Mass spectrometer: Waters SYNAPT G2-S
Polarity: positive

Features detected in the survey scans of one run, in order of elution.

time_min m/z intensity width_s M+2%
7.59 1000.816 8.1e2 6 -
7.59 784.492 4.8e2 2 -
7.61 1001.151 6.1e2 8 -
7.61 171.150 4.5e2 10 -
7.67 409.291 7.8e2 10 -
7.69 427.302 1.8e3 8 -
7.72 1001.480 4.8e2 5 -
7.72 1001.157 4.5e2 7 -
7.76 428.033 9.3e2 4 -
7.79 226.180 1.1e3 6 -
7.81 266.173 1.6e3 6 -
7.81 427.304 9.2e2 6 -
7.82 182.191 8.9e3 11 -
7.88 210.185 8.1e2 11 -
7.88 384.564 7.9e2 25 -
7.90 1078.318 6.7e2 8 -
8.00 380.120 5.1e2 8 -
8.02 425.214 4.8e2 8 -
8.04 768.118 9.8e2 12 -
8.05 184.170 1.2e3 6 -
8.07 171.149 4.5e2 9 -
8.13 991.475 9.3e2 5 -
8.14 309.214 8.0e2 9 -
8.14 991.810 6.6e2 13 -
8.17 280.097 7.1e2 42 -
8.19 140.002 8.1e2 32 -
8.19 999.476 5.4e2 10 -
8.22 894.225 9.5e2 5 -
8.22 384.565 7.4e2 14 -
8.22 447.616 5.0e2 9 -
8.25 994.743 6.0e2 9 -
8.31 236.167 6.6e2 20 -
8.33 625.319 1.9e3 6 -
8.35 184.170 6.4e2 11 -
8.36 183.194 5.2e2 7 -
8.37 367.209 1.4e3 7 -
8.39 759.229 1.3e3 12 -
8.40 236.168 7.7e2 21 -
8.45 1059.521 7.7e2 6 -
8.45 124.025 7.4e2 6 -
8.46 384.566 8.9e2 11 -
8.46 140.002 6.4e2 11 -
8.50 768.121 1.3e3 41 -
8.50 280.097 6.9e2 6 -
8.56 384.564 6.1e2 9 -
8.66 140.002 6.9e2 8 -
8.66 124.025 5.3e2 6 -
8.69 1194.406 5.3e2 6 -
8.72 597.324 1.0e3 4 -
8.74 431.276 8.4e2 4 -
8.78 280.097 9.2e2 13 -
8.78 769.123 5.3e2 2 -
8.80 401.232 7.1e2 8 -
8.86 653.350 1.4e3 8 -
8.88 384.564 1.6e3 9 -
8.88 140.003 5.9e2 3 -
8.89 922.259 2.4e3 3 -
8.89 461.632 1.9e3 7 -
8.97 212.201 2.2e3 5 -
8.97 337.246 1.4e3 5 -
8.98 1081.534 1.2e3 3 -
9.03 124.025 6.6e2 7 -
9.03 383.221 4.9e2 5 -
9.03 399.216 1.3e3 25 -
9.12 124.025 5.5e2 8 -
9.17 395.240 1.4e3 7 -
9.19 922.255 8.3e2 6 -
9.19 769.124 8.4e2 13 -
9.20 401.233 7.7e2 4 -
9.24 136.062 5.4e2 4 -
9.24 383.222 7.6e2 38 -
9.24 759.230 7.3e2 4 -
9.26 461.632 8.9e2 11 -
9.28 922.260 1.1e3 3 -
9.29 611.334 5.3e2 5 -
9.30 401.234 5.7e2 3 -
9.32 335.219 6.2e2 5 -
9.36 625.297 7.8e2 9 -
9.37 915.460 9.9e2 4 -
9.38 609.324 2.9e3 15 -
9.43 124.025 5.4e2 7 -
9.44 335.219 5.5e2 8 -
9.46 759.229 6.0e2 12 -
9.47 514.672 4.6e2 7 -
9.49 140.002 6.3e2 9 -
9.51 337.246 4.8e2 3 -
9.52 625.298 4.9e2 4 -
9.52 385.238 1.3e3 17 -
9.52 140.002 6.9e2 14 -
9.53 1034.381 5.4e2 6 -
9.56 475.647 5.4e3 12 -
9.56 343.229 5.3e2 23 -
9.58 950.288 6.0e3 9 18
9.58 384.563 2.0e3 8 -
9.58 609.318 7.0e2 5 -
9.60 769.124 9.5e2 28 -
9.62 972.265 6.7e2 18 -
9.62 261.126 5.9e2 8 -
9.70 367.257 1.8e3 6 -
9.70 345.275 1.7e3 8 -
9.71 399.219 6.8e2 16 -
9.71 226.216 6.4e2 6 -
9.73 358.122 4.3e3 9 -
9.73 950.290 4.0e3 8 -
9.73 952.299 5.8e2 7 -
9.78 335.219 4.7e2 37 -
9.80 951.287 1.1e3 34 -
9.83 240.232 3.1e4 16 -
9.83 365.277 2.1e4 16 -
9.83 343.296 1.2e4 21 -
9.83 124.025 4.5e2 63 -
9.88 381.251 6.8e3 37 -
9.88 307.272 5.0e2 10 -
9.94 301.285 5.5e3 9 -
10.14 343.228 4.7e2 15 -
10.14 281.248 4.7e2 8 -
10.29 978.320 5.3e3 15 -
10.29 489.663 5.2e3 33 -
10.35 343.230 4.9e2 81 -
10.38 518.698 5.0e2 27 -
10.42 429.039 5.0e2 18 -
10.45 1004.335 7.4e3 17 -
10.45 502.671 6.4e3 41 -
10.45 1026.317 8.9e2 11 -
10.45 497.342 4.5e2 33 -
10.57 437.289 6.1e2 22 -
10.63 541.272 1.8e3 15 -
10.66 490.666 6.8e2 13 -
10.66 980.312 4.6e2 19 -
10.72 515.679 7.6e3 18 -
10.72 421.289 6.7e2 9 -
10.72 1020.357 5.7e2 22 -
10.75 268.263 9.2e3 16 -
10.75 1030.351 7.7e3 18 23
10.75 371.326 5.4e3 13 -
10.75 393.309 5.2e3 11 -
10.75 409.283 2.6e3 15 -
10.75 1052.335 9.1e2 9 -
10.75 534.652 6.2e2 13 -
10.75 1026.304 5.6e2 13 -
10.78 263.238 6.7e2 13 -
10.78 523.357 6.4e2 11 -
10.81 526.668 4.7e2 17 -
10.85 329.316 2.0e3 13 -
10.85 1006.329 7.1e2 11 -
10.85 625.514 6.1e2 32 -
10.85 1052.322 5.5e2 19 -
10.88 327.237 4.7e2 58 -
10.93 1035.373 4.6e2 18 -
11.00 244.226 6.3e2 13 -
11.03 1034.391 9.9e2 11 -
11.03 159.059 6.8e2 13 -
11.03 281.247 5.8e2 75 -
11.03 790.100 5.1e2 32 -
11.07 1029.337 5.4e2 20 -
11.07 514.669 4.6e2 32 -
11.07 522.652 4.6e2 24 -
11.12 503.679 8.4e3 24 -
11.12 1006.350 6.8e3 28 17
11.12 229.086 3.7e3 49 -
11.12 594.762 5.1e2 37 -
11.12 567.232 4.9e2 22 -
11.15 504.678 9.3e2 11 -
11.15 397.287 5.2e2 37 -
11.19 1132.455 6.7e2 22 -
11.19 1028.326 6.2e2 15 -
11.22 566.730 1.1e3 30 -
11.22 261.127 8.7e2 50 -
11.25 394.314 5.7e2 17 -
11.44 395.251 6.3e2 10 -
11.44 689.158 5.3e2 45 -
11.47 149.061 4.6e2 30 -
11.50 502.673 9.8e2 24 -
11.50 1005.346 5.3e2 15 -
11.50 258.279 4.7e2 18 -
11.56 512.187 7.5e2 9 -
11.56 471.323 6.3e2 13 -
11.59 1042.348 2.1e3 28 -
11.59 508.002 1.4e3 26 -
11.59 569.302 1.3e3 24 -
11.59 688.159 7.0e2 38 -
11.62 529.658 5.3e2 30 -
11.62 882.309 4.5e2 32 -
11.66 768.122 4.6e3 132 12
11.66 479.278 1.5e3 19 -
11.66 459.178 1.2e3 19 -
11.66 341.267 1.1e3 11 -
11.66 411.304 1.1e3 28 -
11.66 319.285 1.0e3 15 -
11.66 329.250 9.2e2 171 -
11.66 385.565 7.6e2 60 -
11.66 151.039 7.0e2 17 -
11.66 443.205 6.6e2 15 -
11.66 597.494 6.6e2 26 -
11.66 480.275 5.4e2 17 -
11.66 593.336 4.8e2 32 -
11.69 1023.374 6.9e2 30 -
11.69 385.569 5.0e2 18 -
11.72 1020.368 1.6e4 30 -
11.72 510.687 1.5e4 30 -
11.72 401.266 5.1e2 24 -
11.72 629.550 4.5e2 20 -
11.72 530.163 4.5e2 19 -
11.78 511.689 2.7e3 28 -
11.78 363.311 2.3e3 20 -
11.78 595.317 1.9e3 40 -
11.78 296.294 1.3e3 17 -
11.78 399.357 1.2e3 13 -
11.78 1044.354 6.7e2 22 -
11.78 429.039 6.2e2 24 -
11.78 253.253 5.8e2 32 -
11.78 265.253 5.7e2 71 -
11.78 421.338 4.8e2 22 -
11.78 412.309 4.5e2 22 -
11.81 523.302 1.7e3 22 -
11.81 503.206 8.4e2 11 -
11.81 1064.334 7.4e2 43 -
11.81 573.272 5.9e2 18 -
11.81 445.293 5.8e2 47 -
11.81 385.561 5.0e2 11 -
11.81 452.396 4.8e2 22 -
11.81 509.009 4.6e2 7 -
11.84 1022.370 2.8e3 34 -
11.84 407.337 1.7e3 15 -
11.84 567.328 1.4e3 15 -
11.84 551.292 1.1e3 13 -
11.84 424.362 8.0e2 19 -
11.88 429.319 1.8e3 13 -
11.88 980.592 6.3e2 30 -
11.88 531.256 5.8e2 13 -
11.88 325.213 5.6e2 42 -
11.88 937.567 5.5e2 32 -
11.88 105.034 4.6e2 53 -
11.91 892.539 1.6e3 26 -
11.91 848.515 1.5e3 21 30
11.91 468.389 1.4e3 17 -
11.91 473.344 9.3e2 23 -
11.91 936.567 9.3e2 30 -
11.91 327.079 5.3e2 38 -
11.91 263.237 5.2e2 49 -
11.91 620.777 4.8e2 30 -
11.96 804.485 1.3e3 17 23
11.96 512.415 1.1e3 26 -
11.96 611.352 5.9e2 26 -
12.00 399.251 3.7e3 38 -
12.00 556.443 1.2e3 23 -
12.00 892.547 1.2e3 17 -
12.00 299.162 8.8e2 43 -
12.00 282.281 6.4e2 17 -
12.00 497.343 5.6e2 28 -
12.00 365.134 5.5e2 42 -
12.00 760.463 5.3e2 45 -
12.00 532.385 5.0e2 38 -
12.00 907.534 4.9e2 24 -
12.00 304.300 4.8e2 54 -
12.00 496.421 4.7e2 40 -
12.03 335.126 2.1e3 36 -
12.03 503.675 1.3e3 23 -
12.03 341.304 1.0e3 24 -
12.03 280.098 9.8e2 17 -
12.03 578.311 7.1e2 8 -
12.03 444.334 6.3e2 15 -
12.03 427.306 5.9e2 32 -
12.03 521.675 4.6e2 13 -
12.03 365.140 4.5e2 23 -
12.06 621.333 3.6e3 19 -
12.06 643.316 1.2e3 23 -
12.06 603.534 1.1e3 26 -
12.06 421.229 7.4e2 31 -
12.06 383.281 7.1e2 13 -
12.06 600.467 6.9e2 21 -
12.06 524.478 4.7e2 45 -
12.10 599.289 6.7e2 9 -
12.10 471.331 4.8e2 25 -
12.10 517.369 4.5e2 13 -
12.13 682.567 6.8e2 13 -
12.13 688.164 6.2e2 23 -
12.13 523.355 5.8e2 29 -
12.19 384.565 5.2e3 30 -
12.19 804.491 1.1e3 32 -
12.19 625.363 5.4e2 23 -
12.19 528.682 4.5e2 33 -
12.22 428.037 4.0e3 68 -
12.22 136.062 9.0e2 73 -
12.22 1037.385 8.4e2 27 -
12.22 533.347 5.4e2 17 -
12.25 1034.383 2.0e4 27 19
12.25 517.695 1.8e4 27 -
12.25 149.024 1.8e3 42 -
12.25 527.388 1.1e3 23 -
12.25 617.296 9.0e2 19 -
12.25 1078.347 5.8e2 29 -
12.25 344.297 5.8e2 21 -
12.25 596.321 5.7e2 17 -
12.25 336.129 4.5e2 33 -
12.29 1056.365 2.6e3 25 16
12.29 603.323 2.2e3 36 -
12.29 425.320 1.5e3 25 -
12.29 625.306 1.2e3 9 -
12.29 163.076 6.7e2 38 -
12.29 413.290 6.3e2 19 -
12.29 607.355 6.0e2 68 -
12.29 735.496 5.2e2 29 -
12.29 453.281 5.0e2 36 -
12.29 812.541 4.8e2 46 -
12.32 567.233 1.0e3 27 -
12.32 267.268 7.3e2 42 -
12.35 341.093 1.1e3 64 -
12.35 524.472 7.0e2 25 -
12.35 419.315 5.8e2 51 -
12.41 688.153 1.3e3 38 -
12.41 583.322 5.6e2 34 -
12.44 1132.464 8.8e2 19 -
12.44 488.359 5.6e2 33 -
12.47 332.331 5.1e3 38 -
12.47 577.308 1.5e3 33 -
12.47 1132.457 1.3e3 34 -
12.47 810.522 5.6e2 34 -
12.47 475.649 5.5e2 19 -
12.51 602.522 1.8e3 81 -
12.51 566.732 1.5e3 33 -
12.51 722.502 6.6e2 36 -
12.54 296.297 6.7e2 27 -
12.54 883.526 5.7e2 45 -
12.54 136.063 5.2e2 21 -
12.54 1132.439 4.7e2 13 -
12.59 333.334 1.1e3 49 -
12.59 862.620 7.7e2 9 -
12.59 620.492 6.9e2 29 -
12.59 766.532 6.7e2 40 -
12.59 784.510 6.1e2 55 -
12.59 634.453 5.7e2 38 -
12.59 859.529 4.7e2 38 -
12.59 689.161 4.6e2 17 -
12.63 597.333 3.6e3 17 -
12.63 597.487 2.8e3 102 -
12.63 590.424 6.0e2 10 -
12.66 845.619 1.4e3 32 -
12.66 604.325 7.4e2 36 -
12.66 810.553 7.3e2 19 -
12.66 502.374 5.5e2 40 -
12.69 925.539 9.8e2 43 -
12.69 1136.720 8.2e2 34 -
12.69 1006.357 4.6e2 19 -
12.73 284.331 1.3e4 46 -
12.73 576.503 1.1e3 13 -
12.73 735.502 5.4e2 21 -
12.73 499.357 5.4e2 40 -
12.73 881.519 4.7e2 13 -
12.76 911.553 1.0e3 29 -
12.76 846.615 7.6e2 130 -
12.76 787.583 7.4e2 17 -
12.76 372.346 4.6e2 74 -
12.76 565.315 4.5e2 30 -
12.82 768.661 6.1e2 38 -
12.82 585.487 5.8e2 112 -
12.82 911.560 5.5e2 21 -
12.82 911.722 5.2e2 38 -
12.82 522.518 4.7e2 21 -
12.85 579.322 3.3e3 10 -
12.85 598.490 1.5e3 65 -
12.85 604.536 8.4e2 36 -
12.85 391.343 8.3e2 25 -
12.85 605.480 6.5e2 7 -
12.85 656.514 6.1e2 15 -
12.85 647.506 6.0e2 23 -
12.85 393.308 4.8e2 13 -
12.85 471.327 4.7e2 19 -
12.85 551.331 4.5e2 13 -
12.88 324.326 9.3e2 29 -
12.88 427.389 6.7e2 15 -
12.88 509.456 4.7e2 38 -
12.88 419.317 4.6e2 17 -
12.88 701.574 4.5e2 21 -
12.92 594.763 4.5e3 30 -
12.92 845.615 2.2e3 74 -
12.92 928.710 5.1e2 17 -
12.92 600.462 5.0e2 15 -
12.92 811.529 4.9e2 33 -
12.95 1188.518 2.8e3 25 31
12.95 452.393 5.9e2 29 -
12.95 547.469 5.4e2 64 -
12.95 381.251 5.2e2 23 -
12.95 947.506 4.8e2 13 -
12.95 325.214 4.8e2 25 -
12.98 496.419 8.2e2 19 -
12.98 649.520 6.7e2 17 -
12.98 642.498 5.2e2 44 -
12.98 601.478 4.7e2 17 -
13.04 595.264 2.7e3 23 -
13.04 393.300 6.0e2 19 -
13.04 652.545 4.8e2 13 -
13.04 955.760 4.6e2 21 -
13.07 283.263 1.6e3 102 -
13.07 644.495 8.3e2 15 -
13.07 910.557 8.0e2 21 -
13.07 540.446 7.8e2 11 -
13.07 888.563 7.3e2 49 -
13.07 700.568 6.7e2 38 -
13.07 628.495 5.9e2 44 -
